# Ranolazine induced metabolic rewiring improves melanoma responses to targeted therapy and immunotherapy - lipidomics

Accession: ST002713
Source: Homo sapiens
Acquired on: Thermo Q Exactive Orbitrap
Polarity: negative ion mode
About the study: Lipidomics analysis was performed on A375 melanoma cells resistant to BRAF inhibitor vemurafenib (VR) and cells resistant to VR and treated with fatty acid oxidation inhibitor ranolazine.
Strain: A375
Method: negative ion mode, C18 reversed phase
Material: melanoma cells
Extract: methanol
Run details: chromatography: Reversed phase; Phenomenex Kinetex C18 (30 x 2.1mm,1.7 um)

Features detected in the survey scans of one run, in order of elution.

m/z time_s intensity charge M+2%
1032.7574 208 2.9e6 1 19
798.6027 208 7.3e5 1 -
859.6946 208 7.0e5 1 19
729.5905 208 4.9e5 - -
854.6739 208 3.7e5 1 -
885.7102 208 2.7e5 1 -
824.6186 208 2.4e5 - -
627.5214 209 2.5e6 1 9
972.7356 209 1.7e6 1 22
1395.9352 209 2.8e5 1 -
1008.7105 209 2.4e5 1 -
1035.7250 209 2.4e5 1 -
1058.7734 209 2.2e5 1 -
653.5372 209 1.5e6 1 -
856.6896 209 7.3e5 - -
730.5751 209 5.8e5 1 -
1421.9510 209 4.5e5 1 -
675.6670 209 3.1e5 1 -
681.5822 209 2.3e5 - -
493.4996 209 2.2e5 1 -
882.7056 209 2.0e5 1 -
703.5523 210 2.2e6 1 12
679.5528 210 1.1e6 1 -
707.5957 210 5.8e5 1 -
678.6052 210 5.7e5 1 -
1447.9658 210 4.1e5 1 -
756.5921 210 3.1e5 1 -
1371.9341 210 2.3e5 1 -
507.5149 210 2.0e5 - -
873.7099 211 2.7e6 1 14
1423.9661 211 1.5e6 1 -
704.6209 211 1.3e6 1 -
1397.9500 211 6.6e5 1 -
876.6796 211 2.5e5 1 -
870.7055 211 3.7e6 - -
1449.9816 211 1.2e6 1 -
651.6058 211 7.2e5 1 -
800.6186 211 6.9e5 1 13
810.6832 211 6.4e5 1 -
846.6615 211 3.9e5 1 -
1411.9659 211 3.0e5 1 -
874.6788 211 2.5e5 - -
1473.9812 211 2.0e5 1 -
1347.9350 211 1.8e5 - -
902.6873 211 1.7e5 - -
1399.9642 212 9.2e5 1 -
692.6209 212 5.2e5 1 -
826.6344 212 4.5e5 1 -
1437.9819 212 3.4e5 1 -
1373.9495 212 3.3e5 1 -
757.6250 212 1.8e5 - -
655.5527 213 1.0e7 1 10
1425.9805 213 2.0e6 1 -
641.5372 213 3.3e5 1 -
631.5086 213 2.8e5 1 38
706.6363 214 4.9e6 1 -
1451.9964 214 2.5e6 1 75
1375.9658 214 2.0e6 1 -
680.6207 214 1.5e6 1 12
709.6111 214 1.0e6 1 -
681.5680 214 7.0e5 1 -
646.6146 214 6.2e5 1 -
1439.9963 214 6.1e5 1 64
1413.9807 214 4.3e5 1 -
1349.9498 214 3.8e5 1 -
682.5924 214 3.0e5 - -
1475.9954 214 2.5e5 1 -
1387.9651 214 2.4e5 1 -
620.5981 214 2.1e5 - -
884.7208 214 1.8e5 - -
1401.9811 214 2.9e6 1 -
1427.9958 214 2.6e6 1 -
690.6414 214 4.9e5 1 -
1478.0109 214 3.9e5 1 -
617.4830 214 2.8e5 1 -
717.7135 214 2.7e5 1 -
664.6259 214 2.3e5 1 -
1389.9811 215 9.4e5 1 36
1415.9965 215 7.6e5 1 -
694.6366 215 7.1e5 1 14
828.6498 215 5.6e5 1 -
535.5464 215 2.4e5 - -
720.6523 215 2.6e5 1 -
549.5620 215 2.2e5 - -
1403.9964 216 1.0e7 1 38
1377.9772 216 9.6e5 1 32
701.4949 216 4.4e5 2 -
156.0035 216 3.4e5 - -
156.1150 216 2.9e5 - -
683.5837 217 1.0e7 1 11
1430.0126 217 8.1e6 1 65
708.6516 217 4.7e6 1 12
1456.0270 217 2.2e6 1 -
1418.0119 217 1.2e6 1 35
711.6252 217 7.4e5 1 11
648.6298 217 5.7e5 1 -
714.5031 217 4.1e5 2 -
305.1979 217 3.3e5 - -
669.5681 217 2.9e5 1 -
659.5400 217 2.9e5 1 38
158.8942 217 2.7e5 3 -
1480.0244 217 2.4e5 1 55
159.0057 217 2.3e5 - -
1392.9956 217 1.9e5 - -
1444.0273 217 5.2e5 1 -
734.6679 217 2.8e5 1 -
759.7606 217 2.6e5 1 24
692.6567 218 6.5e5 1 -
715.5091 218 2.4e5 2 -
1458.0414 218 1.8e6 1 -
701.5953 218 5.1e5 - -
722.6677 218 2.5e5 1 -
1446.0401 219 3.1e5 1 -
577.5936 219 1.8e5 1 -
1460.0543 219 7.3e5 1 25
702.5982 220 2.8e5 - -
863.6942 222 4.2e5 1 20
862.6871 226 3.1e5 - -
241.1084 231 2.2e5 - -
941.7371 231 2.1e5 1 -
968.7573 231 1.9e5 - -
967.7501 231 1.9e5 - -
146.9652 233 4.8e5 - -
173.0450 233 3.5e5 - -
215.0924 233 3.1e5 - -
245.1033 233 2.7e5 - -
273.1350 233 2.6e5 - -
184.0975 233 2.4e5 - -
317.1612 233 2.0e5 - -
265.1486 233 2.5e5 - -
329.1613 233 2.0e5 - -
299.1506 233 1.9e5 - -
257.1399 233 1.8e5 - -
239.0779 233 1.7e5 - -
435.2032 234 4.2e5 - -
311.1695 235 2.5e5 - -
271.1193 235 1.9e5 - -
325.1851 235 2.6e5 - -
166.0867 237 4.8e5 - -
230.1399 237 3.0e5 1 -
154.0866 237 2.2e5 - -
283.1670 237 2.0e5 - -
140.0708 239 2.2e5 - -
389.3101 240 1.3e6 - -
390.3134 242 2.9e5 - -
766.5415 261 2.6e5 1 -
818.5936 261 3.7e5 1 30
197.8076 261 3.2e5 - -
195.8106 261 2.3e5 - -
159.9749 261 1.9e5 - -
287.9949 270 2.1e5 - -
259.1191 282 1.9e5 - -
245.8951 283 2.3e5 - -
243.8996 283 6.1e5 - -
217.0030 284 8.2e5 1 -
234.9760 284 5.8e5 1 42
341.1096 284 1.7e5 1 -
158.9747 285 1.3e6 1 3
231.0875 285 2.3e5 - -
389.2913 290 1.7e6 1 -
417.3226 290 1.5e6 1 4
